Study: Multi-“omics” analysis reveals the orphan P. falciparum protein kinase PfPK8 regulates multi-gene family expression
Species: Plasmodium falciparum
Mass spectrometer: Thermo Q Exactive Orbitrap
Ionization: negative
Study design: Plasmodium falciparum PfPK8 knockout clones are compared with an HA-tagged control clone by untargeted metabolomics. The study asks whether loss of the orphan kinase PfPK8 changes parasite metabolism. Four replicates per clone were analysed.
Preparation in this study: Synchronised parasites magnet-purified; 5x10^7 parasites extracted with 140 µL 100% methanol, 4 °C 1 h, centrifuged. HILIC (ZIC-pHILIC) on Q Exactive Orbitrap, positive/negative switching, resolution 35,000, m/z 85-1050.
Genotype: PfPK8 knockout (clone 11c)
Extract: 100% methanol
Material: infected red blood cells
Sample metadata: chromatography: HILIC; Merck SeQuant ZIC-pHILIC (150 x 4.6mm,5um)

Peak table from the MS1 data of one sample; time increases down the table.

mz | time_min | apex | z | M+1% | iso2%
232.903 | 15.47 | 9.2e4 | - | - | -
216.917 | 15.47 | 7.9e4 | - | - | -
434.864 | 15.47 | 7.6e4 | - | - | -
630.817 | 15.47 | 7.5e4 | - | - | -
317.040 | 15.47 | 6.8e4 | - | - | -
873.451 | 15.47 | 6.5e4 | - | - | -
352.890 | 15.47 | 6.3e4 | - | - | -
732.035 | 15.47 | 6.0e4 | - | - | -
548.812 | 15.47 | 5.1e4 | - | - | -
647.283 | 15.47 | 4.7e4 | - | - | -
334.880 | 15.49 | 3.2e5 | - | - | -
428.856 | 15.49 | 2.0e5 | - | - | -
424.966 | 15.49 | 1.7e5 | - | - | -
442.028 | 15.49 | 1.2e5 | - | - | -
330.880 | 15.49 | 1.1e5 | - | - | -
314.958 | 15.49 | 9.2e4 | - | - | -
634.058 | 15.49 | 6.5e4 | - | - | -
268.983 | 15.49 | 5.0e4 | - | - | -
236.903 | 15.50 | 1.4e5 | - | - | -
526.831 | 15.50 | 1.3e5 | - | - | -
435.119 | 15.50 | 1.2e5 | - | - | -
573.967 | 15.50 | 1.2e5 | - | - | -
624.806 | 15.50 | 1.1e5 | - | - | -
432.857 | 15.50 | 1.1e5 | - | - | -
728.794 | 15.50 | 7.6e4 | - | - | -
671.944 | 15.50 | 7.6e4 | - | - | -
522.943 | 15.50 | 6.8e4 | - | - | -
152.986 | 15.50 | 6.6e4 | - | - | -
769.922 | 15.50 | 5.4e4 | - | - | -
722.785 | 15.50 | 5.0e4 | - | - | -
507.979 | 15.52 | 1.3e5 | - | - | -
605.956 | 15.52 | 1.0e5 | - | - | -
474.185 | 15.52 | 9.9e4 | - | - | -
534.805 | 15.52 | 7.6e4 | - | - | -
358.126 | 15.52 | 7.4e4 | - | - | -
801.911 | 15.52 | 5.8e4 | - | - | -
117.056 | 15.52 | 4.6e4 | - | - | -
312.026 | 15.54 | 2.1e5 | - | - | -
196.895 | 15.54 | 1.5e5 | - | - | -
261.028 | 15.54 | 9.1e4 | - | - | -
215.052 | 15.54 | 7.2e4 | - | - | -
806.755 | 15.54 | 7.0e4 | - | - | -
416.846 | 15.54 | 6.7e4 | - | - | -
608.836 | 15.56 | 2.9e5 | - | - | -
706.812 | 15.56 | 1.8e5 | - | - | -
742.334 | 15.56 | 1.4e5 | - | - | -
517.999 | 15.56 | 1.3e5 | - | - | -
610.989 | 15.56 | 1.3e5 | - | - | -
703.935 | 15.56 | 9.8e4 | - | - | -
696.898 | 15.56 | 8.9e4 | - | - | -
904.920 | 15.56 | 8.1e4 | - | - | -
806.943 | 15.56 | 7.8e4 | - | - | -
713.953 | 15.56 | 7.8e4 | - | - | -
194.997 | 15.56 | 7.6e4 | - | - | -
99.045 | 15.56 | 6.4e4 | - | - | -
133.023 | 15.57 | 2.8e5 | - | - | -
840.311 | 15.57 | 2.0e5 | - | - | -
794.875 | 15.57 | 1.7e5 | - | - | -
978.764 | 15.57 | 1.6e5 | - | - | -
316.869 | 15.57 | 1.4e5 | - | - | -
708.965 | 15.57 | 1.4e5 | - | - | -
804.789 | 15.57 | 1.2e5 | - | - | -
892.853 | 15.57 | 1.1e5 | - | - | -
902.766 | 15.57 | 1.1e5 | - | - | -
941.841 | 15.57 | 9.9e4 | - | - | -
480.982 | 15.57 | 9.5e4 | - | - | -
436.829 | 15.57 | 4.6e4 | - | - | -
133.028 | 15.59 | 3.9e5 | - | - | -
176.920 | 15.59 | 3.4e5 | - | - | -
176.957 | 15.59 | 2.6e5 | - | - | -
791.321 | 15.59 | 2.4e5 | - | - | -
889.300 | 15.59 | 2.0e5 | - | - | -
194.981 | 15.59 | 1.7e5 | - | - | -
843.864 | 15.59 | 1.3e5 | - | - | -
210.963 | 15.59 | 1.1e5 | - | - | -
588.859 | 15.59 | 1.1e5 | - | - | -
133.033 | 15.59 | 9.2e4 | - | - | -
880.786 | 15.60 | 2.9e5 | - | - | -
938.289 | 15.60 | 1.2e5 | - | - | -
237.091 | 15.62 | 3.1e5 | - | - | -
178.940 | 15.62 | 2.9e5 | - | - | -
745.887 | 15.62 | 1.7e5 | - | - | -
490.882 | 15.62 | 1.5e5 | - | - | -
615.975 | 15.62 | 1.0e5 | - | - | -
325.184 | 15.62 | 6.8e4 | - | - | -
811.927 | 15.62 | 6.8e4 | - | - | -
586.809 | 15.62 | 4.6e4 | - | - | -
292.958 | 15.63 | 4.1e5 | - | - | -
392.905 | 15.63 | 2.8e5 | - | - | -
196.895 | 15.63 | 2.3e5 | - | - | -
292.896 | 15.63 | 2.1e5 | - | - | -
292.879 | 15.63 | 2.0e5 | - | - | -
390.953 | 15.63 | 1.2e5 | - | - | -
835.330 | 15.63 | 1.1e5 | - | - | -
97.974 | 15.63 | 1.1e5 | - | - | -
933.307 | 15.63 | 8.7e4 | - | - | -
112.978 | 15.65 | 1.6e5 | - | - | -
202.012 | 15.65 | 1.1e5 | - | - | -
951.295 | 15.65 | 8.9e4 | - | - | -
298.859 | 15.65 | 7.9e4 | - | - | -
1021.804 | 15.66 | 1.4e5 | - | - | -
194.976 | 15.66 | 1.2e5 | - | - | -
804.328 | 15.68 | 2.4e5 | - | - | -
853.318 | 15.68 | 1.7e5 | - | - | -
755.341 | 15.68 | 1.4e5 | - | - | -
902.307 | 15.68 | 1.3e5 | - | - | -
219.175 | 15.68 | 9.5e4 | - | - | -
825.850 | 15.70 | 4.3e5 | - | - | -
923.827 | 15.70 | 2.6e5 | - | - | -
112.993 | 15.70 | 1.8e5 | - | - | -
874.840 | 15.70 | 1.4e5 | - | - | -
749.853 | 15.70 | 1.1e5 | - | - | -
972.814 | 15.70 | 1.1e5 | - | - | -
360.141 | 15.70 | 1.1e5 | - | - | -
356.999 | 15.72 | 3.5e5 | - | - | -
776.863 | 15.72 | 2.3e5 | - | - | -
847.372 | 15.72 | 2.2e5 | - | - | -
798.384 | 15.72 | 2.2e5 | - | - | -
945.348 | 15.72 | 1.4e5 | - | - | -
307.115 | 15.72 | 1.3e5 | - | - | -
139.997 | 15.72 | 1.2e5 | - | - | -
994.337 | 15.72 | 8.8e4 | - | - | -
678.884 | 15.72 | 8.6e4 | - | - | -
1043.324 | 15.72 | 6.5e4 | - | - | -
761.367 | 15.72 | 5.1e4 | - | - | -
966.869 | 15.73 | 2.9e5 | 1 | 11 | -
749.394 | 15.73 | 2.3e5 | - | - | -
1064.847 | 15.73 | 1.6e5 | - | - | -
896.358 | 15.73 | 1.6e5 | - | - | -
1015.859 | 15.73 | 1.2e5 | - | - | -
133.029 | 15.73 | 9.5e4 | - | - | -
555.864 | 15.73 | 7.4e4 | - | - | -
119.050 | 15.73 | 6.1e4 | - | - | -
269.249 | 15.73 | 5.6e4 | - | - | -
858.362 | 15.73 | 5.2e4 | - | - | -
868.893 | 15.75 | 4.1e5 | - | - | -
133.003 | 15.75 | 2.3e5 | - | - | -
819.905 | 15.75 | 1.8e5 | - | - | -
700.407 | 15.75 | 1.5e5 | - | - | -
917.881 | 15.75 | 1.3e5 | - | - | -
890.870 | 15.75 | 9.7e4 | - | - | -
454.976 | 15.75 | 8.0e4 | - | - | -
760.386 | 15.75 | 6.9e4 | - | - | -
977.859 | 15.75 | 6.5e4 | - | - | -
1205.864 | 15.75 | 6.2e4 | - | - | -
879.883 | 15.75 | 6.0e4 | - | - | -
738.865 | 15.75 | 5.8e4 | - | - | -
457.888 | 15.75 | 5.6e4 | - | - | -
809.374 | 15.75 | 5.5e4 | - | - | -
473.189 | 15.75 | 4.9e4 | - | - | -
935.890 | 15.75 | 4.7e4 | - | - | -
890.415 | 15.77 | 1.5e5 | - | - | -
939.401 | 15.77 | 1.5e5 | - | - | -
1107.889 | 15.77 | 1.3e5 | - | - | -
1058.901 | 15.77 | 8.6e4 | - | - | -
1037.378 | 15.77 | 8.5e4 | - | - | -
830.895 | 15.77 | 8.5e4 | - | - | -
533.924 | 15.77 | 5.8e4 | - | - | -
988.849 | 15.77 | 5.1e4 | - | - | -
219.978 | 15.78 | 2.8e5 | - | - | -
476.984 | 15.78 | 2.8e5 | - | - | -
1009.911 | 15.78 | 2.4e5 | - | - | -
721.927 | 15.78 | 1.9e5 | - | - | -
792.436 | 15.78 | 1.8e5 | - | - | -
960.923 | 15.78 | 1.8e5 | - | - | -
841.426 | 15.78 | 1.7e5 | - | - | -
743.448 | 15.78 | 1.2e5 | - | - | -
540.206 | 15.78 | 1.2e5 | 1 | 29 | -
1150.929 | 15.78 | 1.2e5 | - | - | -
988.390 | 15.78 | 1.2e5 | - | - | -
1031.433 | 15.78 | 8.9e4 | - | - | -
1080.424 | 15.78 | 8.5e4 | - | - | -
694.459 | 15.78 | 8.1e4 | - | - | -
141.009 | 15.78 | 7.5e4 | - | - | -
901.405 | 15.78 | 7.4e4 | - | - | -
982.444 | 15.78 | 6.7e4 | - | - | -
781.906 | 15.78 | 6.2e4 | - | - | -
1074.933 | 15.78 | 5.9e4 | - | - | -
782.890 | 15.78 | 4.7e4 | - | - | -
902.391 | 15.78 | 4.6e4 | - | - | -
1020.904 | 15.78 | 4.5e4 | - | - | -
954.978 | 15.80 | 2.6e5 | - | - | -
379.008 | 15.80 | 2.5e5 | - | - | -
857.001 | 15.80 | 2.3e5 | - | - | -
1052.954 | 15.80 | 1.6e5 | - | - | -
759.023 | 15.80 | 1.5e5 | - | - | -
168.991 | 15.80 | 1.1e5 | - | - | -
246.146 | 15.80 | 8.8e4 | - | - | -
884.468 | 15.80 | 8.7e4 | - | - | -
732.919 | 15.80 | 8.2e4 | - | - | -
520.027 | 15.80 | 8.1e4 | - | - | -
416.190 | 15.80 | 7.7e4 | - | - | -
1095.993 | 15.80 | 6.1e4 | - | - | -
950.393 | 15.80 | 6.0e4 | - | - | -
971.914 | 15.80 | 5.8e4 | - | - | -
835.479 | 15.80 | 5.7e4 | - | - | -
645.471 | 15.80 | 5.6e4 | - | - | -
922.924 | 15.80 | 5.6e4 | - | - | -
852.416 | 15.80 | 5.2e4 | - | - | -
1101.945 | 15.80 | 4.8e4 | - | - | -
878.981 | 15.80 | 4.6e4 | - | - | -
710.893 | 15.80 | 4.6e4 | 2 | 85 | -
140.000 | 15.81 | 3.1e5 | - | - | -
618.004 | 15.81 | 2.6e5 | 1 | 7 | -
112.977 | 15.81 | 1.6e5 | - | - | -
803.428 | 15.81 | 6.4e4 | - | - | -
237.962 | 15.81 | 6.2e4 | - | - | -
873.935 | 15.81 | 5.2e4 | - | - | -
303.013 | 15.81 | 5.0e4 | - | - | -
694.919 | 15.83 | 1.8e5 | - | - | -
386.016 | 15.83 | 1.2e5 | - | - | -
140.030 | 15.83 | 1.0e5 | - | - | -
835.937 | 15.83 | 9.4e4 | - | - | -
764.970 | 15.83 | 8.7e4 | - | - | -
998.021 | 15.83 | 7.1e4 | - | - | -
737.962 | 15.83 | 7.0e4 | - | - | -
754.438 | 15.83 | 6.9e4 | - | - | -
661.047 | 15.83 | 6.7e4 | - | - | -
266.968 | 15.83 | 6.4e4 | - | - | -
112.999 | 15.83 | 6.3e4 | - | - | -
900.043 | 15.83 | 4.7e4 | - | - | -
976.959 | 15.84 | 5.3e4 | - | - | -
134.865 | 15.84 | 4.9e4 | - | - | -
792.893 | 15.86 | 1.0e5 | - | - | -
328.115 | 15.86 | 9.8e4 | - | - | -
498.967 | 15.86 | 8.3e4 | - | - | -
400.990 | 15.86 | 7.9e4 | - | - | -
469.195 | 15.86 | 5.2e4 | - | - | -
216.981 | 15.86 | 4.7e4 | - | - | -
96.976 | 15.88 | 2.5e5 | - | - | -
140.023 | 15.88 | 1.8e5 | - | - | -
596.943 | 15.88 | 1.1e5 | - | - | -
339.179 | 15.88 | 6.7e4 | - | - | -
432.102 | 15.88 | 5.3e4 | - | - | -
357.949 | 15.89 | 2.2e5 | - | - | -
444.102 | 15.89 | 2.1e5 | 1 | 12 | -
259.971 | 15.89 | 2.1e5 | - | - | -
553.900 | 15.89 | 1.3e5 | - | - | -
140.001 | 15.89 | 1.1e5 | - | - | -
334.126 | 15.89 | 8.9e4 | - | - | -
360.117 | 15.89 | 8.6e4 | - | - | -
377.921 | 15.89 | 5.5e4 | - | - | -
647.283 | 15.89 | 4.8e4 | - | - | -
297.955 | 15.89 | 4.6e4 | - | - | -
471.897 | 15.91 | 5.4e4 | - | - | -
455.925 | 15.92 | 1.7e5 | - | - | -
651.877 | 15.92 | 1.2e5 | - | - | -
367.064 | 15.92 | 5.2e4 | - | - | -
564.973 | 15.94 | 4.7e4 | - | - | -
254.913 | 15.96 | 2.8e5 | - | - | -
484.987 | 15.96 | 1.6e5 | - | - | -
174.947 | 15.96 | 1.3e5 | - | - | -
198.918 | 15.96 | 1.0e5 | - | - | -
352.890 | 15.96 | 4.7e4 | - | - | -
282.020 | 15.98 | 2.2e5 | 2 | 26 | -
663.028 | 15.98 | 1.9e5 | 1 | 15 | -
510.859 | 15.98 | 1.3e5 | - | - | -
685.008 | 15.98 | 1.2e5 | - | - | -
472.169 | 15.98 | 1.1e5 | 1 | 19 | -
608.835 | 15.98 | 5.5e4 | - | - | -
454.976 | 15.98 | 5.1e4 | - | - | -
203.067 | 15.99 | 3.3e5 | 1 | 8 | -
232.903 | 15.99 | 8.2e4 | - | - | -
782.985 | 15.99 | 8.2e4 | - | - | -
330.881 | 15.99 | 8.2e4 | - | - | -
587.029 | 15.99 | 6.3e4 | - | - | -
761.004 | 15.99 | 5.7e4 | - | - | -
532.840 | 15.99 | 5.4e4 | - | - | -
187.098 | 15.99 | 5.3e4 | - | - | -
873.452 | 15.99 | 5.3e4 | 1 | 40 | -
112.993 | 16.01 | 1.9e5 | - | - | -
152.986 | 16.01 | 1.2e5 | - | - | -
434.864 | 16.01 | 5.9e4 | - | - | -
336.889 | 16.01 | 5.9e4 | - | - | -
280.036 | 16.03 | 6.5e4 | - | - | -
112.979 | 16.05 | 1.1e5 | - | - | -
171.006 | 16.05 | 5.4e4 | - | - | -
112.975 | 16.06 | 9.5e4 | - | - | -
317.147 | 16.06 | 7.0e4 | - | - | -
415.122 | 16.06 | 5.3e4 | - | - | -
505.988 | 16.08 | 2.5e5 | 1 | 16 | -
426.022 | 16.08 | 5.0e4 | - | - | -
738.984 | 16.10 | 2.3e5 | 1 | 17 | -
500.972 | 16.10 | 1.9e5 | 1 | 14 | -
415.076 | 16.10 | 1.3e5 | 1 | 17 | -
565.011 | 16.10 | 1.2e5 | - | - | -
836.960 | 16.10 | 7.1e4 | - | - | -
891.112 | 16.10 | 5.8e4 | 1 | 33 | -
543.030 | 16.11 | 4.1e5 | 1 | 13 | 6
641.007 | 16.11 | 2.4e5 | 1 | 13 | -
317.098 | 16.11 | 1.7e5 | - | - | -
336.994 | 16.11 | 1.1e5 | - | - | -
760.962 | 16.11 | 8.1e4 | - | - | -
134.865 | 16.11 | 5.6e4 | - | - | -
684.049 | 16.11 | 5.1e4 | - | - | -
198.054 | 16.13 | 2.0e5 | - | - | -
662.985 | 16.13 | 2.0e5 | 1 | 16 | -
379.955 | 16.13 | 1.4e5 | - | - | -
467.035 | 16.13 | 1.1e5 | - | - | -
728.041 | 16.13 | 4.9e4 | - | - | -
239.017 | 16.14 | 4.2e5 | 1 | 7 | 8
445.119 | 16.14 | 8.7e4 | - | - | -
303.961 | 16.14 | 8.7e4 | - | - | -
630.062 | 16.14 | 7.3e4 | 1 | 14 | -
401.938 | 16.14 | 7.1e4 | - | - | -
369.011 | 16.14 | 6.9e4 | - | - | -
499.914 | 16.14 | 5.4e4 | - | - | -
112.977 | 16.19 | 1.6e5 | - | - | -
252.039 | 16.19 | 1.0e5 | - | - | -
112.996 | 16.19 | 9.2e4 | - | - | -
205.984 | 16.19 | 6.8e4 | - | - | -
458.153 | 16.21 | 5.2e4 | - | - | -
500.236 | 16.23 | 3.6e5 | 1 | 24 | 6
380.134 | 16.23 | 7.4e4 | - | - | -
282.157 | 16.24 | 2.8e5 | - | - | -
583.071 | 16.24 | 1.4e5 | 1 | 13 | -
485.094 | 16.24 | 1.4e5 | 1 | 19 | -
507.076 | 16.24 | 6.5e4 | - | - | -
598.213 | 16.26 | 8.7e4 | 1 | 31 | -
409.100 | 16.26 | 8.2e4 | - | - | -
287.029 | 16.26 | 7.7e4 | - | - | -
605.053 | 16.26 | 6.4e4 | - | - | -
170.022 | 16.28 | 5.3e4 | - | - | -
165.040 | 16.28 | 4.6e4 | - | - | -
219.563 | 16.30 | 7.1e4 | - | - | -
456.079 | 16.30 | 6.1e4 | - | - | -
374.168 | 16.30 | 5.7e4 | - | - | -
538.110 | 16.30 | 5.3e4 | - | - | -
358.102 | 16.31 | 3.2e5 | 1 | 15 | -
133.034 | 16.31 | 7.8e4 | - | - | -
175.052 | 16.31 | 6.3e4 | - | - | -
554.056 | 16.31 | 5.4e4 | - | - | -
242.115 | 16.33 | 2.1e5 | - | - | -
440.132 | 16.33 | 2.1e5 | 1 | 24 | -
370.990 | 16.33 | 8.7e4 | - | - | -
282.107 | 16.33 | 8.2e4 | - | - | -
88.040 | 16.33 | 6.8e4 | - | - | -
478.061 | 16.33 | 5.2e4 | - | - | -
294.996 | 16.34 | 1.0e5 | - | - | -
197.018 | 16.34 | 7.2e4 | - | - | -
380.085 | 16.34 | 6.4e4 | - | - | -
303.083 | 16.36 | 4.1e5 | 1 | 14 | -
273.015 | 16.36 | 2.9e5 | - | - | -
351.079 | 16.36 | 1.3e5 | - | - | -
627.372 | 16.36 | 7.8e4 | 1 | 35 | -
690.259 | 16.36 | 7.2e4 | - | - | -
166.023 | 16.36 | 6.8e4 | - | - | -
392.973 | 16.36 | 6.7e4 | - | - | -
273.002 | 16.38 | 7.2e4 | - | - | -
96.978 | 16.38 | 5.7e4 | - | - | -
485.135 | 16.38 | 5.3e4 | - | - | -
384.033 | 16.40 | 1.3e5 | - | - | -
482.010 | 16.40 | 1.1e5 | - | - | -
558.004 | 16.40 | 8.7e4 | - | - | -
180.522 | 16.40 | 6.8e4 | - | - | -
361.030 | 16.40 | 5.8e4 | - | - | -
460.028 | 16.41 | 4.4e5 | 1 | 15 | 4
401.060 | 16.41 | 1.9e5 | 1 | 17 | -
394.059 | 16.41 | 7.1e4 | - | - | -
579.985 | 16.41 | 6.5e4 | - | - | -
398.133 | 16.41 | 4.8e4 | - | - | -
677.961 | 16.41 | 4.8e4 | - | - | -
285.073 | 16.43 | 4.9e4 | - | - | -
116.929 | 16.44 | 8.7e4 | - | - | -
259.141 | 16.44 | 7.1e4 | - | - | -
134.047 | 16.46 | 3.0e5 | 1 | 6 | -
397.130 | 16.46 | 2.6e5 | - | - | -
319.044 | 16.46 | 2.6e5 | 1 | 11 | -
417.021 | 16.46 | 7.3e4 | - | - | -
840.045 | 16.48 | 2.1e5 | 1 | 27 | 8
373.066 | 16.48 | 9.8e4 | - | - | -
309.507 | 16.48 | 9.7e4 | 2 | 21 | -
439.096 | 16.50 | 1.5e5 | 1 | 20 | 13
862.026 | 16.50 | 6.0e4 | - | - | -
764.050 | 16.50 | 5.5e4 | 1 | 36 | -
112.996 | 16.51 | 7.6e4 | - | - | -
367.065 | 16.53 | 4.6e4 | - | - | -
394.124 | 16.55 | 8.9e4 | 1 | 27 | -
185.567 | 16.55 | 6.6e4 | - | - | -
178.051 | 16.55 | 6.2e4 | - | - | -
476.958 | 16.55 | 6.1e4 | - | - | -
568.095 | 16.55 | 5.7e4 | - | - | -
275.145 | 16.55 | 5.3e4 | - | - | -
357.000 | 16.56 | 4.3e5 | 1 | 7 | -
232.130 | 16.56 | 3.5e5 | 1 | 10 | -
470.118 | 16.56 | 3.3e5 | 1 | 17 | -
118.952 | 16.56 | 1.3e5 | - | - | -
330.108 | 16.56 | 7.4e4 | - | - | -
632.172 | 16.56 | 6.5e4 | 1 | 27 | -
243.062 | 16.56 | 5.1e4 | - | - | -
378.983 | 16.58 | 8.2e4 | - | - | -
323.147 | 16.58 | 8.0e4 | - | - | -
454.976 | 16.58 | 6.7e4 | - | - | -
282.964 | 16.58 | 6.1e4 | - | - | -
492.102 | 16.58 | 6.0e4 | 1 | 15 | -
349.054 | 16.58 | 5.7e4 | - | - | -
89.024 | 16.60 | 1.7e5 | - | - | -
519.052 | 16.60 | 5.1e4 | - | - | -
112.993 | 16.62 | 1.7e5 | - | - | -
302.147 | 16.62 | 8.5e4 | - | - | -
